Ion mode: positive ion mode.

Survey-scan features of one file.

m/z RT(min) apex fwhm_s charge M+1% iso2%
436.394 16.96 1.0e2 5 - - -
426.400 16.96 7.2e1 5 - - -
442.433 16.96 5.9e1 10 - - -
444.344 16.96 4.1e1 6 - - -
591.558 16.97 1.6e2 6 - - -
599.522 16.97 1.4e2 4 - - -
539.430 16.97 9.4e1 5 - - -
554.443 16.97 8.4e1 4 - - -
527.543 16.97 7.1e1 5 - - -
420.359 16.97 7.1e1 7 - - -
760.590 16.97 6.3e1 8 - - -
719.558 16.97 6.0e1 6 - - -
728.707 16.97 5.2e1 5 - - -
631.562 16.98 1.6e2 4 - - -
605.579 16.98 1.6e2 13 - - -
760.220 16.98 1.1e2 12 - - -
744.588 16.98 8.3e1 5 - - -
102.094 16.98 7.6e1 26 - - -
383.338 16.98 6.1e1 8 - - -
291.260 16.98 4.3e1 7 - - -
624.544 16.99 9.9e1 4 - - -
786.622 16.99 5.2e1 4 - - -
551.530 17.00 1.6e2 4 - - -
489.411 17.00 1.5e2 5 - - -
657.558 17.00 1.5e2 4 - - -
725.609 17.00 9.8e1 5 - - -
419.340 17.00 8.3e1 10 - - -
611.633 17.00 6.6e1 7 - - -
738.648 17.00 6.6e1 4 - - -
413.289 17.00 6.6e1 5 - - -
920.740 17.00 5.1e1 5 - - -
336.306 17.00 4.8e1 3 - - -
746.584 17.01 1.1e2 6 - - -
728.605 17.01 1.0e2 6 - - -
609.520 17.01 1.0e2 6 - - -
226.187 17.01 7.4e1 3 - - -
694.706 17.01 7.2e1 4 - - -
431.336 17.01 5.4e1 5 - - -
693.701 17.01 5.0e1 8 - - -
936.758 17.01 4.7e1 3 - - -
568.480 17.01 1.3e2 11 - - -
747.584 17.01 8.5e1 10 - - -
384.356 17.01 6.9e1 10 - - -
322.315 17.01 6.6e1 3 - - -
432.358 17.01 4.9e1 4 - - -
712.621 17.02 1.4e2 3 - - -
555.452 17.02 1.1e2 8 - - -
368.320 17.02 5.7e1 8 - - -
569.461 17.03 1.3e2 3 - - -
701.580 17.03 1.3e2 6 - - -
488.412 17.03 1.2e2 6 - - -
704.693 17.03 1.1e2 4 - - -
540.450 17.03 1.0e2 6 - - -
312.331 17.03 9.6e1 3 - - -
667.569 17.03 9.3e1 10 - - -
469.455 17.03 8.5e1 5 - - -
377.310 17.03 5.4e1 3 - - -
595.598 17.04 1.5e2 11 - - -
567.570 17.04 1.4e2 4 - - -
682.615 17.04 1.3e2 22 - - -
462.404 17.04 1.2e2 15 - - -
514.436 17.04 1.1e2 2 - - -
660.515 17.04 8.6e1 6 - - -
717.579 17.04 8.6e1 8 - - -
680.708 17.04 8.4e1 5 - - -
659.627 17.04 8.2e1 4 - - -
413.281 17.04 6.7e1 5 - - -
732.723 17.04 6.4e1 7 - - -
789.621 17.04 6.3e1 11 - - -
537.175 17.04 6.2e1 7 - - -
752.682 17.04 5.7e1 4 - - -
626.670 17.04 5.5e1 6 - - -
461.383 17.05 1.7e2 21 - - -
645.577 17.05 1.6e2 3 - - -
657.572 17.05 1.6e2 3 - - -
487.389 17.05 1.5e2 6 - - -
587.512 17.05 1.5e2 7 - - -
726.647 17.05 1.3e2 6 - - -
501.417 17.05 1.2e2 26 - - -
597.516 17.05 1.2e2 7 - - -
596.508 17.05 1.1e2 3 - - -
509.374 17.05 1.0e2 5 - - -
470.466 17.05 9.3e1 13 - - -
688.527 17.05 9.3e1 5 - - -
471.376 17.05 9.1e1 7 - - -
392.308 17.05 8.5e1 8 - - -
760.228 17.05 8.3e1 7 - - -
665.673 17.05 8.3e1 6 - - -
570.598 17.05 7.6e1 17 - - -
745.592 17.05 6.3e1 4 - - -
349.295 17.05 5.3e1 10 - - -
504.448 17.06 1.7e2 14 - - -
688.659 17.06 1.5e2 17 - - -
486.398 17.06 1.0e2 9 - - -
395.338 17.06 1.0e2 14 - - -
651.661 17.06 1.0e2 9 - - -
425.378 17.06 1.0e2 16 - - -
443.339 17.06 9.0e1 12 - - -
446.361 17.06 8.8e1 3 - - -
102.089 17.06 8.0e1 3 - - -
527.537 17.06 7.5e1 5 - - -
723.631 17.06 6.8e1 5 - - -
291.257 17.06 5.7e1 10 - - -
503.426 17.06 1.7e2 32 - - -
699.591 17.06 1.6e2 22 - - -
393.321 17.06 1.6e2 38 - - -
545.472 17.06 1.6e2 17 - - -
671.574 17.06 1.4e2 12 - - -
488.416 17.06 1.3e2 5 - - -
481.339 17.06 1.2e2 5 - - -
666.680 17.06 1.1e2 8 - - -
661.639 17.06 1.1e2 4 - - -
675.652 17.06 1.1e2 4 - - -
639.538 17.06 1.0e2 7 - - -
695.584 17.06 9.8e1 12 - - -
411.362 17.06 9.8e1 9 - - -
583.604 17.06 9.7e1 9 - - -
382.338 17.06 6.2e1 20 - - -
707.716 17.06 5.3e1 11 - - -
470.375 17.06 4.7e1 8 - - -
465.416 17.07 1.5e2 10 - - -
621.615 17.07 1.4e2 5 - - -
498.499 17.07 1.4e2 8 - - -
643.574 17.07 1.3e2 6 - - -
583.588 17.07 1.3e2 4 - - -
655.562 17.07 1.2e2 10 - - -
471.371 17.07 8.9e1 20 - - -
733.570 17.07 8.2e1 8 - - -
456.450 17.07 7.3e1 19 - - -
444.355 17.07 7.3e1 6 - - -
449.386 17.08 1.5e2 73 - - -
658.625 17.08 1.5e2 3 - - -
513.418 17.08 1.4e2 13 - - -
678.687 17.08 1.4e2 4 - - -
486.406 17.08 1.0e2 4 - - -
497.487 17.08 1.0e2 17 - - -
541.552 17.08 9.8e1 12 - - -
661.504 17.08 8.7e1 3 - - -
704.707 17.08 8.3e1 3 - - -
434.375 17.08 7.9e1 11 - - -
499.509 17.08 5.7e1 13 - - -
466.434 17.09 1.7e2 9 - - -
649.629 17.09 1.6e2 6 - - -
525.517 17.09 1.5e2 7 - - -
652.668 17.09 1.5e2 12 - - -
462.398 17.09 1.4e2 3 - - -
439.399 17.09 1.3e2 35 - - -
447.368 17.09 1.3e2 15 - - -
639.527 17.09 1.1e2 14 - - -
420.350 17.09 1.0e2 5 - - -
688.543 17.09 9.6e1 4 - - -
380.326 17.09 9.6e1 30 - - -
570.591 17.09 9.0e1 4 - - -
567.458 17.09 8.9e1 4 - - -
730.698 17.09 8.5e1 7 - - -
689.669 17.09 8.3e1 5 - - -
102.092 17.09 8.1e1 4 - - -
744.574 17.09 8.0e1 9 - - -
511.397 17.09 7.3e1 21 - - -
772.598 17.09 6.5e1 5 - - -
533.366 17.09 6.3e1 10 - - -
708.737 17.09 5.2e1 6 - - -
781.652 17.09 4.8e1 5 - - -
490.434 17.10 1.7e2 24 - - -
599.512 17.10 1.5e2 6 - - -
335.283 17.10 1.3e2 47 - - -
668.596 17.10 1.3e2 4 - - -
583.482 17.10 1.1e2 16 - - -
394.345 17.10 1.1e2 30 - - -
381.324 17.10 1.1e2 20 - - -
448.384 17.10 1.1e2 24 - - -
354.297 17.10 7.7e1 8 - - -
788.623 17.10 7.3e1 6 - - -
352.309 17.10 6.4e1 7 - - -
598.523 17.11 1.6e2 15 - - -
701.614 17.11 1.5e2 4 - - -
453.410 17.11 1.3e2 8 - - -
624.535 17.11 1.2e2 10 - - -
429.323 17.11 1.1e2 33 - - -
725.618 17.11 8.5e1 6 - - -
709.599 17.11 8.1e1 8 - - -
398.373 17.11 5.4e1 5 - - -
461.384 17.12 1.6e2 41 - - -
462.403 17.12 1.5e2 20 - - -
568.473 17.12 1.4e2 6 - - -
499.409 17.12 1.3e2 6 - - -
460.385 17.12 1.0e2 20 - - -
741.648 17.12 8.1e1 7 - - -
427.397 17.12 7.2e1 5 - - -
798.658 17.12 6.3e1 8 - - -
542.565 17.12 5.3e1 5 - - -
451.399 17.12 1.7e2 22 - - -
581.581 17.12 1.6e2 6 - - -
655.576 17.12 1.2e2 8 - - -
596.498 17.12 1.1e2 4 - - -
474.400 17.12 1.1e2 21 - - -
706.714 17.12 1.1e2 11 - - -
420.356 17.12 9.6e1 5 - - -
403.312 17.12 8.5e1 3 - - -
472.387 17.12 6.6e1 3 - - -
